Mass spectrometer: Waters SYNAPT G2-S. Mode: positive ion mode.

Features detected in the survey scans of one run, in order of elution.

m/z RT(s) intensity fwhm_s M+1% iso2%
473.229 294 6.4e2 5 - -
289.107 295 4.4e2 6 - -
475.123 296 8.3e2 5 - -
299.090 296 7.1e2 5 - -
417.155 296 6.1e2 5 - -
164.107 297 8.1e2 5 - -
182.118 297 4.0e2 4 - -
153.054 299 4.1e2 6 - -
150.091 300 6.5e2 4 - -
232.094 300 6.2e2 5 - -
194.118 300 5.1e2 19 - -
411.162 300 4.5e2 5 - -
191.107 300 4.5e2 6 - -
130.064 300 4.2e2 5 - -
144.992 301 1.1e3 87 - -
251.162 301 8.2e2 5 16 -
209.117 301 6.1e2 7 - -
222.111 301 4.9e2 6 - -
200.128 302 4.5e3 5 16 -
125.096 302 1.1e3 4 - -
238.075 302 7.0e2 6 - -
440.250 302 5.0e2 5 - -
303.161 302 3.4e2 5 - -
263.165 302 3.3e2 6 - -
298.106 303 7.8e2 4 - -
136.062 303 3.5e2 37 - -
396.237 304 2.0e3 5 - -
237.149 305 8.0e2 6 - -
267.157 305 5.1e2 5 - -
325.145 305 4.3e2 8 - -
219.138 306 4.4e2 13 - -
277.141 306 3.8e2 7 - -
241.075 307 2.3e3 8 - -
342.227 307 1.2e3 6 - -
247.093 307 5.9e2 7 - -
212.049 307 4.4e2 7 - -
316.072 307 4.4e2 6 - -
225.110 308 4.3e3 8 13 -
259.096 308 1.4e3 4 - -
443.194 308 1.1e3 7 - -
277.106 308 6.5e2 5 - -
223.064 308 3.7e2 7 - -
240.160 311 2.3e3 4 - -
301.108 311 1.2e3 8 - -
280.152 311 9.0e2 6 - -
165.128 311 7.3e2 4 - -
374.254 312 9.3e2 4 - -
271.097 313 3.2e3 5 19 -
447.128 313 2.1e3 5 - -
527.170 313 5.5e2 10 - -
285.076 315 5.3e3 4 - -
235.133 317 4.0e2 14 - -
505.097 318 1.3e3 4 - -
308.147 319 5.9e2 6 - -
121.101 320 8.7e2 6 - -
241.075 321 2.7e3 6 - -
301.107 321 1.6e3 5 - -
225.110 322 4.2e3 6 - -
247.133 322 1.4e3 7 - -
247.092 322 9.4e2 4 - -
301.073 323 6.0e2 8 - -
123.117 325 5.4e2 9 - -
223.131 326 8.4e2 9 - -
149.060 327 4.1e3 4 - -
181.122 327 1.2e3 4 - -
121.065 327 7.4e2 4 - -
447.091 327 6.4e2 42 - -
313.070 328 6.0e3 3 - -
522.313 328 1.9e3 10 - -
921.100 328 1.0e3 11 - -
527.049 328 8.9e2 20 - -
289.107 329 1.0e3 7 - -
727.363 329 1.0e3 5 - -
372.167 330 1.6e3 6 - -
1007.929 331 2.3e3 4 - -
297.169 331 4.2e2 4 - -
263.163 332 7.0e2 7 - -
339.053 333 1.1e3 10 - -
125.986 333 4.8e2 11 - -
235.133 334 1.9e3 5 - -
323.058 335 2.7e3 9 - -
265.142 335 2.2e3 4 - -
177.164 337 3.1e3 6 - -
411.198 337 1.7e3 7 - -
301.071 337 1.7e3 7 - -
235.168 337 6.1e2 19 - -
253.143 338 6.1e2 10 - -
421.037 339 6.4e2 9 - -
295.153 339 4.5e2 10 - -
243.102 341 2.2e3 8 - -
209.117 341 1.8e3 6 - -
441.209 341 1.8e3 6 - -
397.218 341 1.8e3 4 - -
361.005 341 8.8e2 14 - -
236.168 341 7.8e2 26 - -
107.049 341 6.2e2 10 - -
123.117 341 4.9e2 13 - -
175.148 341 4.8e2 10 - -
395.204 342 5.6e3 5 - -
358.258 342 2.2e3 11 - -
221.154 342 1.3e3 10 - -
297.144 342 5.2e2 11 - -
266.136 343 3.3e3 6 - -
278.136 343 2.6e3 3 - -
133.065 343 6.0e2 9 - -
123.044 344 1.4e3 17 - -
149.096 344 1.2e3 8 - -
263.163 344 1.1e3 8 - -
133.101 344 8.6e2 12 - -
226.144 344 8.4e2 5 - -
321.168 344 6.6e2 6 - -
247.133 344 5.8e2 5 - -
279.157 345 3.3e3 4 - -
194.118 345 1.1e3 9 - -
315.087 345 7.0e2 4 - -
344.152 346 5.7e3 5 - -
351.017 347 5.2e3 6 13 -
239.164 347 2.4e3 5 - -
293.042 347 1.4e3 5 - -
109.101 347 9.3e2 13 - -
1104.722 350 4.6e3 6 - -
984.385 351 6.5e3 6 - -
1172.205 351 5.6e3 7 - -
1046.017 352 6.4e3 8 - -
1045.798 352 6.4e3 9 - -
1122.375 352 6.3e3 7 - -
1037.349 352 5.7e3 9 - -
1103.844 352 5.6e3 4 - -
1172.766 352 4.7e3 8 - -
1175.580 353 6.6e3 6 79 -
1178.334 353 6.6e3 7 - -
1099.430 353 6.4e3 8 - -
1120.964 353 6.4e3 5 - -
935.965 353 6.1e3 6 - -
1047.687 353 5.8e3 6 - -
1191.833 353 5.6e3 4 - -
1121.314 353 5.5e3 8 - -
1047.521 353 5.2e3 7 - -
1047.798 353 5.0e3 6 - -
1103.192 353 4.8e3 8 - -
1175.204 353 4.8e3 8 - -
1176.021 353 4.6e3 8 - -
891.106 354 6.6e3 5 - -
891.057 354 6.4e3 5 - -
1191.079 354 6.1e3 10 - -
935.313 354 6.0e3 4 - -
1108.608 354 5.6e3 9 - -
1176.956 354 5.4e3 8 - -
1175.329 354 5.3e3 9 - -
892.111 355 6.7e3 5 - -
1176.708 355 6.4e3 8 - -
1168.138 355 5.9e3 7 - -
891.155 355 5.5e3 6 - -
1175.767 357 5.5e3 5 - -
1097.598 370 6.2e3 7 - -
933.114 373 1.6e3 9 - -
1050.900 374 5.4e3 8 - -
1097.719 374 5.1e3 8 - -
135.117 374 4.9e3 3 - -
995.231 375 1.2e3 6 - -
936.463 376 4.9e3 6 - -
232.134 376 4.0e3 8 - -
344.152 376 1.6e3 8 - -
1101.802 376 1.1e3 10 - -
1050.800 377 2.4e3 17 - -
985.437 377 1.9e3 19 - -
1036.570 377 1.5e3 9 - -
1054.411 377 7.8e2 5 - -
935.707 378 5.4e3 9 - -
1169.632 378 5.0e3 6 - -
1036.622 379 5.4e3 4 - -
1100.779 379 2.4e3 29 - -
985.604 379 2.2e3 19 - -
982.488 379 1.9e3 12 - -
985.381 379 1.6e3 20 - -
933.316 379 1.1e3 7 - -
1100.310 381 6.4e3 4 - -
985.073 381 5.9e3 6 - -
1040.571 382 4.1e3 10 - -
1181.583 383 6.1e3 7 284 -
936.359 383 1.7e3 8 - -
1050.520 383 1.4e3 11 - -
237.148 384 5.4e3 4 - -
1169.888 384 1.8e3 18 - -
985.642 384 1.7e3 18 - -
984.764 384 1.2e3 7 - -
1168.951 385 6.6e3 7 - -
1182.022 385 6.1e3 7 - -
1100.896 385 2.5e3 7 - -
1098.075 385 1.8e3 22 - -
1039.123 385 1.6e3 10 - -
985.115 385 9.9e2 13 - -
261.110 387 1.9e3 6 - -
1100.842 387 1.5e3 5 - -
1039.250 387 1.3e3 10 - -
984.812 387 1.2e3 10 - -
1040.294 389 3.7e3 9 - -
1050.745 389 2.1e3 12 - -
982.224 389 1.8e3 12 - -
1039.349 389 1.7e3 22 - -
